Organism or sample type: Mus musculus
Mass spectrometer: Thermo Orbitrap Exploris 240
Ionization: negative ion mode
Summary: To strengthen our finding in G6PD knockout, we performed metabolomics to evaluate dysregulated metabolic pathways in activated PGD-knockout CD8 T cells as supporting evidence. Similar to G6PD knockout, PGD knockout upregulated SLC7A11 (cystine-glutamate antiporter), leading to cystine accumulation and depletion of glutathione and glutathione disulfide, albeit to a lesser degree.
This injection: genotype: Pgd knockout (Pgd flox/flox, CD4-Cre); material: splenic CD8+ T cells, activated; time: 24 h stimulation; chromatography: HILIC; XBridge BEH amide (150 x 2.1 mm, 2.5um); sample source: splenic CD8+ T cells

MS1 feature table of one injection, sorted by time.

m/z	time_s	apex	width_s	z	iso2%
146.046	502	5.4e4	10	-	-
261.041	502	5.3e4	11	-	-
307.068	502	3.8e4	20	-	-
216.088	503	4.7e5	13	1	-
119.035	503	4.2e5	33	1	-
232.059	503	1.2e5	18	1	-
225.065	503	8.6e4	18	1	-
173.008	503	6.4e4	8	-	-
248.925	503	5.2e4	8	-	-
326.018	503	4.0e4	16	-	-
125.900	504	6.6e5	25	-	-
134.865	504	6.2e5	8	-	-
132.868	504	6.2e5	16	-	-
101.024	504	1.9e5	47	-	-
340.032	504	4.7e4	18	-	-
204.064	505	6.6e4	22	-	-
164.067	507	5.4e4	16	-	-
123.902	508	8.4e5	13	-	-
155.874	508	8.7e4	38	-	-
182.964	508	4.4e4	28	-	-
299.936	508	3.8e4	20	-	-
136.007	509	1.7e5	11	-	-
202.987	509	1.3e5	31	-	-
246.075	509	1.0e5	20	1	-
212.023	510	3.8e4	11	-	-
127.001	511	4.4e5	29	-	-
187.010	511	6.6e4	31	-	-
160.062	513	2.7e5	10	1	-
196.994	513	7.0e4	28	-	-
196.073	514	3.0e5	12	-	-
144.067	515	2.4e5	12	1	-
142.051	515	1.1e5	11	-	-
116.035	515	8.1e4	12	-	-
134.865	516	7.3e5	12	-	-
146.046	516	7.0e5	4	-	-
170.833	516	2.0e5	19	1	46
168.836	516	1.2e5	20	-	-
102.020	519	6.8e5	4	-	-
144.030	520	1.4e5	22	-	-
75.009	521	2.1e5	23	-	-
136.863	522	2.5e5	34	-	-
198.075	522	9.4e4	21	-	-
126.020	522	6.8e4	13	-	-
74.025	522	5.4e4	32	-	-
134.865	524	8.3e5	9	-	-
188.939	524	1.3e5	23	-	-
181.009	524	5.8e4	24	-	-
228.932	524	4.6e4	23	-	-
94.981	525	4.6e5	37	-	-
99.006	525	1.6e5	25	-	-
172.958	525	1.5e5	28	-	-
204.971	525	7.1e4	20	-	-
204.913	525	5.1e4	23	-	-
242.078	525	4.9e4	18	-	-
182.032	527	8.7e4	9	-	-
255.982	527	7.1e4	3	-	-
132.868	528	7.9e5	31	-	-
232.020	528	1.5e5	4	-	-
323.024	528	7.6e4	3	-	-
190.010	528	6.2e4	4	-	-
452.065	529	7.1e4	5	-	-
263.899	529	6.9e4	6	-	-
261.902	529	6.8e4	5	-	-
265.897	529	3.8e4	5	-	-
128.032	530	6.1e5	12	-	-
488.042	530	4.8e4	23	-	-
211.001	530	3.9e4	8	-	-
202.079	531	3.0e5	12	-	-
446.057	531	1.6e5	15	-	-
128.028	531	8.6e4	10	-	-
128.043	531	8.5e4	12	-	-
114.056	531	5.3e4	95	-	-
408.089	531	4.9e4	9	1	-
83.025	531	3.8e4	75	-	-
377.121	531	3.7e4	10	-	-
128.032	532	5.1e5	4	-	-
128.040	532	2.4e5	9	-	-
128.031	532	2.2e5	5	-	-
216.968	532	7.1e4	10	-	-
132.092	532	5.7e4	42	-	-
308.045	532	5.6e4	47	-	-
320.044	532	5.6e4	11	-	-
311.044	532	4.8e4	47	-	-
227.691	533	2.2e5	8	-	-
136.863	533	1.7e5	4	-	-
306.049	533	1.2e5	49	-	-
225.934	533	1.0e5	10	-	-
196.023	533	9.8e4	15	-	-
281.112	533	9.4e4	12	-	-
424.066	533	7.1e4	11	1	-
171.103	533	5.2e4	431	-	-
228.961	533	4.6e4	11	-	-
317.045	533	4.3e4	10	-	-
316.864	533	4.1e4	9	-	-
218.966	533	3.9e4	9	-	-
430.083	534	8.7e5	14	1	-
227.961	534	5.0e5	11	1	-
581.109	534	2.9e5	12	1	7
315.050	534	7.5e4	10	-	-
227.932	534	7.5e4	12	-	-
575.092	534	6.2e4	9	-	-
295.034	535	3.0e5	14	1	-
732.134	535	9.9e4	12	1	-
748.108	535	3.8e4	11	-	-
128.029	536	1.4e5	12	-	-
509.648	536	1.0e5	30	2	-
597.084	536	8.8e4	11	1	-
667.191	536	7.3e4	15	1	-
128.050	536	5.2e4	8	-	-
138.860	536	3.9e4	58	-	-
227.693	537	2.0e5	6	-	-
190.037	537	9.2e4	41	-	-
362.119	537	7.1e4	13	1	-
417.150	537	4.8e4	20	-	-
687.196	537	3.7e4	11	-	-
136.863	538	1.8e5	7	-	-
91.031	538	8.9e4	33	-	-
293.099	538	6.9e4	27	-	-
372.103	539	4.2e4	15	-	-
149.046	539	3.7e4	25	-	-
132.868	540	6.5e5	4	-	-
302.001	540	1.7e5	29	-	-
509.146	540	1.5e5	35	1	-
260.023	540	7.9e4	27	-	-
344.046	540	6.8e4	25	-	-
452.065	541	8.3e4	20	1	-
158.046	542	5.1e4	17	-	-
243.062	543	5.5e5	16	1	-
150.017	543	3.2e5	24	-	-
301.042	543	2.8e5	24	1	-
105.019	543	9.6e4	30	-	-
132.868	544	7.4e5	4	-	-
132.030	544	4.1e5	5	-	-
89.026	544	6.1e4	11	-	-
317.016	544	4.3e4	20	-	-
185.994	545	2.5e5	36	-	-
337.019	545	8.3e4	20	-	-
187.991	545	7.2e4	33	-	-
261.902	545	6.0e4	18	-	-
89.023	546	1.4e5	4	-	-
146.046	548	7.9e5	4	1	-
123.902	548	7.2e5	5	-	-
112.986	548	4.1e5	9	-	-
136.863	548	1.8e5	54	-	-
323.024	548	9.7e4	26	-	-
134.865	549	7.1e5	12	-	-
76.970	550	7.1e4	62	-	-
102.020	551	4.3e5	8	-	-
151.061	552	2.7e5	7	-	-
179.038	552	7.1e4	65	-	-
212.018	552	5.7e4	57	-	-
123.902	553	7.3e5	21	-	-
232.020	553	2.1e5	49	-	-
148.044	556	7.5e5	6	1	-
94.981	556	5.8e5	21	-	-
265.075	557	2.0e5	248	-	-
207.976	557	5.1e4	42	-	-
226.075	557	4.6e4	29	-	-
211.082	557	4.1e4	24	-	-
170.080	558	1.4e5	31	-	-
172.830	558	5.1e4	40	-	-
333.156	558	4.2e4	50	-	-
212.091	559	4.6e5	32	1	-
280.104	559	1.8e5	25	1	-
130.091	560	1.2e5	13	1	-
382.116	560	6.4e4	26	-	-
149.047	560	3.8e4	7	-	-
282.156	560	3.7e4	11	-	-
151.061	561	6.0e5	17	1	-
119.017	561	2.3e5	46	-	-
283.164	561	7.6e4	24	1	-
131.084	561	4.4e4	47	-	-
170.833	562	1.2e5	40	-	-
349.124	562	1.1e5	50	-	-
168.836	562	6.7e4	40	-	-
259.119	562	5.8e4	48	-	-
177.077	562	5.8e4	95	-	-
187.038	562	4.9e4	21	-	-
194.906	562	4.1e4	46	-	-
125.900	563	4.3e5	21	-	-
277.129	563	4.8e4	55	-	-
190.010	565	1.1e5	44	-	-
94.981	566	5.9e5	29	-	-
112.986	566	3.9e5	25	-	-
125.900	567	4.6e5	6	-	-
196.994	567	4.7e4	37	-	-
236.879	567	4.0e4	60	-	-
188.939	568	8.3e4	28	-	-
103.957	568	7.4e4	75	-	-
255.982	569	9.8e4	41	-	-
256.059	569	6.7e4	24	1	29
172.958	570	1.2e5	36	-	-
342.095	570	5.9e4	21	-	-
204.971	570	5.2e4	30	-	-
99.006	571	1.5e5	49	-	-
150.040	573	5.6e4	29	-	-
125.900	574	4.9e5	13	-	-
230.047	574	1.1e5	19	1	-
299.068	575	7.4e4	30	1	-
188.036	575	6.6e4	24	-	-
181.009	576	5.3e4	35	-	-
247.843	580	7.9e4	64	-	-
245.845	581	8.1e4	64	-	-
87.020	581	3.9e4	22	-	-
132.868	586	5.6e5	10	-	-
301.042	586	2.2e5	19	-	-
261.902	586	4.0e4	17	-	-
71.014	587	2.0e5	8	-	-
263.899	587	4.7e4	20	-	-
227.694	588	1.0e5	6	-	-
452.065	588	6.2e4	14	1	-
337.019	588	4.2e4	28	-	-
216.063	588	3.9e4	19	-	-
112.986	590	3.5e5	7	-	-
597.084	591	5.3e4	23	-	-
361.061	591	4.1e4	31	1	-
122.033	593	3.7e4	41	-	-
119.035	594	3.4e5	9	-	-
128.026	594	3.7e4	11	-	-
132.868	595	5.9e5	23	-	-
685.201	595	2.6e5	24	1	9
87.009	595	2.0e5	15	-	-
156.912	595	4.2e4	56	-	-
71.014	597	4.4e5	10	-	-
227.692	597	2.3e5	17	-	-
314.946	597	7.5e4	44	-	-
328.107	597	5.3e4	21	-	-
176.093	597	3.7e4	23	-	-
215.033	598	7.7e5	25	-	-
73.030	598	1.2e5	32	-	-
99.045	598	7.3e4	32	-	-
236.971	598	6.4e4	51	-	-
145.051	598	4.3e4	147	-	-
182.032	598	4.1e4	10	-	-
217.003	599	5.9e5	34	-	-
240.970	599	2.7e5	54	1	57
308.111	599	1.5e5	26	1	-
610.148	599	5.4e4	24	-	-
128.032	600	6.6e5	10	-	-
123.902	600	5.9e5	25	-	-
227.932	600	1.1e5	14	-	-
446.057	600	9.6e4	25	1	-
308.117	600	3.7e4	21	-	-
430.083	601	6.3e5	25	-	-
509.146	601	1.8e5	14	2	-
225.934	601	1.5e5	20	-	-
216.968	601	1.2e5	12	-	-
77.025	601	5.8e4	23	-	-
241.217	601	5.7e4	201	-	-
218.966	601	5.7e4	10	-	-
311.106	601	5.3e4	22	-	-
575.092	601	4.9e4	19	-	-
732.135	601	4.0e4	25	-	-
119.035	602	4.0e5	13	1	-
295.034	602	2.8e5	22	1	6
581.109	602	1.8e5	22	1	-
459.122	602	6.2e4	22	-	-
286.025	602	5.4e4	24	-	-
316.864	602	4.0e4	20	-	-
210.038	604	5.8e5	32	-	-
129.032	604	2.6e5	23	1	-
408.089	604	6.2e4	14	-	-
347.034	604	5.8e4	13	-	-
227.961	605	2.7e5	14	1	-
202.079	605	2.5e5	25	-	-
227.694	605	1.8e5	17	-	-
128.040	605	1.7e5	19	-	-
431.087	605	1.0e5	22	1	-
641.091	605	6.9e4	38	1	-
424.066	606	9.1e4	18	-	-
518.129	606	4.6e4	19	-	-
226.012	606	4.3e4	27	-	-
325.054	606	3.9e4	9	-	-
239.077	608	1.1e5	25	1	-
309.097	608	9.5e4	24	-	-
213.013	608	8.9e4	36	-	-
211.042	608	5.2e4	27	-	-
482.115	608	4.3e4	15	-	-
308.089	609	1.8e5	22	-	-
128.043	609	6.1e4	13	-	-
367.110	609	5.4e4	22	-	-
202.026	609	5.1e4	36	-	-
269.088	609	4.1e4	24	-	-
181.060	609	3.8e4	24	-	-
128.039	610	3.6e5	13	1	-
75.009	610	1.4e5	34	-	-
248.973	610	1.3e5	29	-	-
222.038	610	8.7e4	29	-	-
330.081	610	7.8e4	26	1	-
426.056	610	6.2e4	7	-	-
119.035	612	4.2e5	14	-	-
244.965	612	1.1e5	50	-	-
174.992	612	8.6e4	57	-	-
331.091	612	8.1e4	20	-	-
71.014	613	7.9e5	17	1	-
132.868	613	4.3e5	14	-	-
112.986	613	3.8e5	58	-	-
275.032	613	2.9e5	10	1	5
234.976	613	1.7e5	56	-	-
149.046	613	1.2e5	35	-	-
359.118	613	6.7e4	10	-	-
232.020	613	6.6e4	13	-	-
217.003	615	6.7e5	15	1	1
161.046	615	4.6e5	25	1	12
87.009	615	2.1e5	27	-	-
360.129	615	1.4e5	15	1	-
85.029	615	1.0e5	27	-	-
156.991	615	8.1e4	61	-	-
261.059	615	6.5e4	18	-	-
115.004	615	5.8e4	9	-	-
203.023	615	5.5e4	41	-	-
113.025	616	6.2e5	23	-	-
366.108	616	5.3e5	18	-	-
201.026	616	4.2e5	40	-	-
242.052	616	3.0e5	14	1	-
153.017	616	1.7e5	16	-	-
262.070	616	9.0e4	15	1	-
326.110	616	5.7e4	11	-	-
202.049	616	4.8e4	18	-	-
71.014	618	7.1e5	9	1	-
116.072	618	6.9e5	6	-	-
143.035	618	5.2e5	15	-	-
146.046	618	3.7e5	9	1	-
131.035	618	2.1e5	19	-	-
180.061	618	1.8e5	8	-	-
193.035	618	9.4e4	23	-	-
327.064	618	4.7e4	16	-	-
101.024	619	6.2e5	30	1	-
136.863	619	9.9e4	15	-	-
283.030	619	6.2e4	43	-	-
218.010	619	4.2e4	15	-	-
304.071	621	4.3e5	15	1	4
125.900	621	2.6e5	25	-	-
206.011	621	1.5e5	23	-	-
199.969	622	5.1e5	6	-	-
105.019	622	2.7e5	9	-	-
129.020	622	8.9e4	7	-	-
289.102	622	4.5e4	12	-	-
158.046	624	4.2e5	9	1	-
333.092	624	3.8e5	10	1	4
338.110	624	8.5e4	7	-	-
376.073	624	8.3e4	27	-	-
223.046	624	6.7e4	19	-	-
312.094	625	6.7e5	9	1	-
510.148	625	8.6e4	11	2	-
442.110	625	5.5e4	13	1	-
199.969	627	6.2e5	5	1	7
102.020	627	4.4e5	7	-	-
105.019	627	4.2e5	10	-	-
99.006	627	1.7e5	41	-	-
111.020	627	1.3e5	6	-	-
279.027	627	1.1e5	7	-	-
320.080	627	8.7e4	7	-	-
245.845	627	5.8e4	48	-	-
293.069	627	5.4e4	10	-	-
199.098	627	4.9e4	10	-	-
194.906	627	4.5e4	11	-	-
310.997	627	4.3e4	20	-	-
196.011	628	5.2e5	10	-	-
201.113	628	7.7e4	10	-	-
116.035	628	6.8e4	6	-	-
187.072	628	3.9e4	8	-	-
283.069	628	3.7e4	6	-	-
223.025	628	3.7e4	6	-	-
72.993	630	1.6e5	4	1	-
509.146	631	5.2e5	13	2	-
182.057	631	3.4e5	7	1	-
155.046	631	1.4e5	6	-	-
315.094	631	1.2e5	8	1	-
127.051	631	1.0e5	7	-	-
365.180	631	7.0e4	10	1	-
276.053	631	5.8e4	5	-	-
111.056	631	5.0e4	6	-	-
168.981	631	4.8e4	6	-	-
129.067	631	4.4e4	6	-	-
323.079	632	6.2e5	8	1	3
279.053	632	3.6e5	5	1	8
187.098	632	2.7e5	7	1	-
74.007	632	2.5e5	8	-	-
307.140	632	2.3e5	8	1	-
75.009	632	1.9e5	8	-	-
215.067	632	1.8e5	7	1	8
144.013	632	1.7e5	7	-	-
291.145	632	1.6e5	8	1	-
346.992	632	1.6e5	7	-	-
77.007	632	1.4e5	8	-	-
200.986	632	1.4e5	5	-	-
321.156	632	1.4e5	7	1	-
226.083	632	1.4e5	7	-	-
171.066	632	1.3e5	18	-	-
322.083	632	1.2e5	8	1	43
189.077	632	1.1e5	7	-	-
676.196	632	9.4e4	13	2	-
298.072	632	8.9e4	6	-	-
202.079	632	8.7e4	8	-	-
185.082	632	8.5e4	8	-	-
208.011	632	8.3e4	6	-	-
108.979	632	7.6e4	11	-	-
242.044	632	7.4e4	6	-	-
217.952	632	7.2e4	7	-	-
